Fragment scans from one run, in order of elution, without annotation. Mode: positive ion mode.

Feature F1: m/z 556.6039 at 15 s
112.8967; 28
114.8937; 16
196.8785; 15
198.8758; 4
201.9354; 3
212.8521; 100
214.8502; 19
255.8948; 2
262.7589; 4
270.8105; 4
286.7837; 3
292.7932; 3
336.7825; 3
352.7553; 6
354.7553; 3
354.7906; 3
368.7282; 2
370.7658; 11
372.7642; 3
386.7411; 3
412.7504; 3
444.7016; 2

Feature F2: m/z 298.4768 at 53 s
70.0660; 16
83.0607; 4
91.0543; 4
93.0449; 4
110.0381; 4
110.0723; 39
112.0878; 5
120.0821; 5
123.0571; 3
124.0679; 6
134.0690; 4
135.0306; 19
136.0747; 5
152.0572; 100
153.0375; 3
153.0595; 9
157.0982; 19
185.0918; 5
197.1041; 9
213.1257; 16
262.1061; 3
275.1218; 4

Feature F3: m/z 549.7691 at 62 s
70.0661; 20
127.0874; 100
128.0908; 7
129.1046; 5
130.0505; 9
147.0771; 15
155.0822; 90
156.0856; 9
227.1019; 11
244.1315; 39
245.1317; 8
252.1346; 18
301.1483; 6
379.1749; 5
398.2047; 9
424.2048; 7
472.7299; 15
473.2369; 6
476.7332; 10
521.2585; 5
541.2502; 5
549.7692; 61

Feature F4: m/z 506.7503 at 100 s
70.0672; 6
126.0552; 5
127.0874; 36
147.0770; 4
155.0834; 27
244.1292; 12
380.2352; 7
385.1853; 4
385.6929; 4
421.2055; 5
429.7015; 4
442.7208; 16
443.2237; 19
443.7235; 5
476.2233; 7
484.2380; 9
484.7402; 8
498.2348; 9
498.7364; 4
499.2402; 4
504.7785; 4
506.7530; 100

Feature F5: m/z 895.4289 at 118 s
127.0852; 6
155.0828; 11
226.1149; 3
244.1321; 13
323.1703; 4
331.1639; 7
380.1980; 8
437.2165; 4
454.2400; 3
498.2281; 6
508.2549; 3
548.2440; 4
565.2703; 13
566.2799; 4
634.2954; 4
635.2814; 5
636.2929; 3
652.3004; 26
653.3048; 8
741.3529; 7
878.4137; 4
895.4261; 100

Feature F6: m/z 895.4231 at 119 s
127.0881; 5
155.0800; 6
244.1307; 16
269.1631; 7
323.1706; 5
380.1946; 11
437.2132; 4
454.2455; 3
499.2269; 3
508.2492; 4
548.2469; 3
565.2711; 8
624.3067; 4
634.2960; 5
635.2832; 10
636.2924; 3
652.3058; 21
653.3067; 9
654.3227; 5
741.3483; 6
878.4063; 3
895.4268; 100

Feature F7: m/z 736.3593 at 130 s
110.0714; 19
197.1042; 15
214.1303; 14
241.0817; 5
257.1250; 11
258.1105; 8
275.1344; 5
412.1937; 7
496.2609; 7
585.2973; 10
585.7999; 7
599.2958; 10
599.7966; 7
607.8093; 8
608.3093; 6
663.3252; 13
663.8280; 11
664.3280; 5
727.8466; 16
728.3480; 10
728.8544; 5
736.3606; 100

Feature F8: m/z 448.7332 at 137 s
70.0658; 22
127.0868; 100
128.0897; 8
136.0635; 5
147.0770; 5
155.0821; 81
156.0854; 10
195.1133; 6
244.1280; 11
252.1335; 5
266.1134; 4
291.1451; 7
323.1689; 8
343.1711; 5
349.1866; 4
371.6982; 5
372.1985; 6
388.1947; 23
389.1851; 14
402.2108; 10
420.2217; 21
421.2245; 5

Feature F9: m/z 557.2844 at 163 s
70.0659; 30
126.0545; 14
127.0862; 17
129.1021; 26
147.0757; 12
155.0811; 26
167.1170; 12
183.0767; 19
186.1239; 14
195.1130; 15
226.1178; 32
238.1169; 13
244.1287; 67
266.1122; 100
267.1169; 15
283.1397; 11
335.1699; 18
363.1632; 14
376.2041; 12
380.2275; 14
411.2330; 19
508.2856; 34

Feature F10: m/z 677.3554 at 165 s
70.0655; 18
98.0603; 11
126.0548; 26
127.0864; 73
129.1023; 18
155.0812; 100
156.0844; 7
157.0970; 7
167.1172; 13
186.1232; 7
195.1123; 20
226.1189; 12
244.1286; 23
252.1339; 29
283.1396; 7
283.1765; 16
349.1856; 13
380.2271; 26
477.2789; 11
629.3347; 12
629.6688; 12
630.0028; 6

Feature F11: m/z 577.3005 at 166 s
70.0651; 13
98.0590; 7
126.0539; 11
127.0854; 69
155.0799; 100
156.0828; 10
167.1160; 8
195.1104; 14
213.1205; 11
226.1161; 12
252.1313; 23
349.1813; 11
354.6889; 10
403.2134; 23
403.7148; 14
451.7390; 15
452.2390; 9
454.2333; 6
487.2565; 6
500.2644; 27
500.7651; 18
551.2866; 7

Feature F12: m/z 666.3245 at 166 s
70.0647; 56
98.0588; 22
110.0705; 31
126.0532; 44
127.0856; 52
129.1006; 52
147.0760; 30
155.0801; 93
167.1165; 30
186.1219; 30
195.1103; 38
226.1166; 39
244.1262; 100
252.1312; 23
283.1359; 22
283.1724; 58
380.2238; 88
477.2731; 27
526.2888; 34
623.3404; 77
624.3439; 36
636.2856; 55

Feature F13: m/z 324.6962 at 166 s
70.0649; 23
83.0590; 8
84.0434; 5
86.0948; 6
91.0533; 7
93.0440; 11
110.0702; 100
111.0740; 10
112.0853; 13
115.0850; 11
120.0789; 20
136.0744; 15
140.0821; 9
175.1171; 9
176.1165; 10
197.1033; 11
215.1128; 9
225.0952; 14
225.1705; 21
231.1228; 16
232.1350; 10
251.1631; 10

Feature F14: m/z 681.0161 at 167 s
70.0646; 26
98.0588; 16
126.0526; 30
127.0844; 75
129.1000; 22
155.0786; 100
156.0815; 11
167.1147; 15
186.1206; 9
195.1092; 28
226.1158; 17
244.1244; 20
252.1296; 27
283.1352; 13
283.1707; 21
349.1794; 12
380.2213; 25
381.2245; 6
477.2701; 11
629.3250; 11
629.6565; 13
629.9904; 7

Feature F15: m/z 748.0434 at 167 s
70.0647; 17
98.0591; 7
126.0532; 19
127.0846; 77
128.0867; 6
129.1000; 8
155.0787; 100
156.0822; 9
167.1149; 8
195.1092; 13
226.1129; 10
244.1246; 29
252.1297; 29
283.1344; 8
341.1754; 45
342.1772; 7
349.1791; 9
380.2197; 7
696.3531; 16
696.6866; 17
697.0203; 14
748.0442; 6

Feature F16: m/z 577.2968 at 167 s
70.0643; 29
126.0527; 21
127.0846; 71
129.0998; 15
155.0788; 100
156.0819; 9
167.1151; 10
195.1087; 17
198.1200; 9
213.1201; 12
226.1133; 15
244.1239; 17
252.1301; 24
283.1330; 10
349.1787; 11
354.6853; 10
380.2205; 9
403.2110; 23
403.7109; 11
451.7360; 11
500.2618; 17
500.7639; 13

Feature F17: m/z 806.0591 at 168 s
70.0647; 27
115.0848; 19
126.0526; 30
127.0845; 36
129.0998; 20
147.0729; 17
155.0788; 49
195.1086; 18
198.1194; 20
226.1142; 75
244.1240; 100
283.1348; 39
283.1699; 17
380.2211; 39
437.1685; 18
477.2700; 21
623.3368; 23
720.3892; 18
748.7033; 40
749.0406; 48
749.3712; 31
806.0597; 35

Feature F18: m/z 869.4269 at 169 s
70.0647; 9
126.0530; 9
127.0852; 8
129.1007; 7
147.0745; 18
155.0796; 13
195.1104; 7
226.1147; 22
227.0997; 6
244.1255; 100
245.1274; 9
252.1304; 6
283.1352; 14
331.1571; 14
380.2245; 15
477.2729; 7
504.2393; 7
663.3154; 7
755.8537; 15
756.3550; 10
826.4120; 8
869.4287; 8

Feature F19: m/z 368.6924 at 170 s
84.0438; 13
84.0798; 27
86.0966; 31
102.0539; 24
120.0792; 100
121.0829; 9
129.1002; 43
130.0853; 24
147.1100; 9
157.0924; 5
167.1136; 5
173.0884; 22
191.1159; 23
195.1102; 7
201.0848; 11
219.1139; 11
231.0950; 5
233.1612; 8
240.1304; 8
258.1407; 24
259.1445; 7
276.1499; 16

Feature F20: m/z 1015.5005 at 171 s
70.0649; 5
127.0853; 21
155.0799; 28
204.0839; 5
226.1152; 6
244.1264; 27
252.1312; 11
283.1357; 4
283.1729; 4
380.2248; 15
477.2745; 10
526.2961; 4
574.3301; 6
623.3414; 11
720.3932; 6
817.4427; 4
833.3778; 5
914.4941; 4
937.9640; 9
938.4681; 6
1013.5173; 6
1015.4992; 100

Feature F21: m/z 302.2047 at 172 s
72.0807; 4
86.0964; 100
87.0995; 5
110.0719; 3
118.0863; 2
120.0793; 4
136.0753; 2
157.1325; 73
158.1354; 5
185.1285; 4
185.1629; 2
197.1033; 5
231.1679; 10

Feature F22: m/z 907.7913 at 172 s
70.0653; 13
126.0545; 13
129.1012; 14
155.0805; 19
157.0962; 42
185.0909; 28
226.1164; 26
244.1271; 97
283.1378; 25
283.1750; 24
380.2256; 54
457.7542; 26
458.2546; 13
467.2566; 14
477.2753; 20
598.8172; 26
599.3192; 22
623.3452; 27
720.3944; 23
762.8715; 17
817.4490; 21
907.7913; 100

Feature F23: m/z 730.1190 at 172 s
70.0651; 20
98.0596; 12
126.0541; 24
127.0858; 45
129.1011; 12
147.0751; 21
155.0806; 74
157.0958; 11
167.1174; 12
185.0900; 9
195.1111; 18
226.1175; 18
227.1016; 9
244.1272; 100
245.1305; 16
252.1319; 24
283.1383; 13
283.1733; 15
331.1572; 18
349.1841; 8
380.2257; 25
477.2715; 9

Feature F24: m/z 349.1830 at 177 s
72.0801; 4
84.0832; 7
110.0713; 23
111.0764; 3
112.0862; 4
116.0737; 3
119.0526; 4
120.0832; 7
129.1026; 3
140.0833; 3
156.0791; 4
158.0936; 3
197.1018; 3
202.1070; 4
211.1173; 3
231.1251; 4
258.1025; 4
275.1213; 4
349.1827; 100

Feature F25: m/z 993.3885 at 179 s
70.0676; 16
115.0900; 24
129.1056; 16
157.1010; 48
185.0962; 32
198.1283; 23
226.1240; 100
283.1834; 23
297.1624; 40
337.1582; 25
341.1896; 26
354.1855; 53
380.2379; 33
451.2756; 43
467.2720; 20
804.1929; 26
804.4420; 28
804.6931; 18
972.8683; 38
973.2015; 64
973.5364; 58
973.8714; 33

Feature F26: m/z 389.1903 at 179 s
116.0733; 65
120.0841; 9
130.0681; 92
131.0733; 11
132.0839; 34
156.0843; 49
157.0888; 7
158.0866; 7
159.0954; 100
160.0983; 14
167.0854; 10
170.0645; 34
174.0952; 15
183.0950; 14
185.0956; 9
187.0903; 9
201.1071; 17
203.1069; 41
213.0912; 7
228.1165; 10
229.1030; 13
257.0974; 25

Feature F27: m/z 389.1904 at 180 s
70.0678; 8
110.0748; 10
116.0730; 68
120.0832; 16
130.0679; 84
131.0716; 11
132.0840; 31
156.0842; 46
159.0956; 100
160.0971; 13
167.0879; 8
170.0640; 32
174.0938; 14
183.0952; 14
186.0962; 9
187.0909; 8
201.1065; 17
203.1080; 20
213.0909; 11
228.1181; 9
229.1029; 9
257.0972; 21

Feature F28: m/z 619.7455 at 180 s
70.0676; 55
84.0471; 19
101.0735; 15
115.0898; 32
127.0896; 17
141.1061; 36
155.0854; 27
157.1006; 22
169.1009; 31
195.1175; 18
198.1288; 23
226.1234; 100
243.1509; 15
244.1347; 17
283.1459; 28
323.1781; 18
337.1565; 14
341.1904; 18
354.1840; 20
380.2035; 22
451.2386; 15
540.0181; 32

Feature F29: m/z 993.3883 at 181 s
70.0673; 23
115.0900; 24
155.0851; 27
157.1009; 53
185.0967; 39
198.1286; 24
226.1239; 100
244.1348; 44
283.1834; 25
297.1624; 40
337.1564; 28
341.1905; 25
354.1848; 61
380.2376; 28
451.2757; 44
467.2704; 22
804.1908; 23
804.4393; 22
972.8672; 36
973.2036; 51
973.5362; 53
973.8708; 26

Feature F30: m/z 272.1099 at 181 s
103.0576; 10
110.0730; 14
125.0187; 7
131.0748; 33
138.9973; 8
139.0344; 100
141.0312; 21
146.0642; 11
147.0713; 36
166.0458; 15
167.0287; 9
167.0527; 12
168.0614; 9
169.0268; 8
182.0398; 45
183.0404; 7
184.0395; 11
206.0777; 18
224.0889; 9
254.0997; 77
255.1012; 16
256.0971; 25

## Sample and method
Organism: Homo sapiens
Mass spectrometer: maXis
Study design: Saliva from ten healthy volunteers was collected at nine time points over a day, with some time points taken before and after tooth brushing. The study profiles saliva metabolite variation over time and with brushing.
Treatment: before tooth brushing
Extract: methanol
Material: saliva
Time: time point 1
Project: SEED - Saliva Metabolomics
Tags: SEED, Saliva
Repository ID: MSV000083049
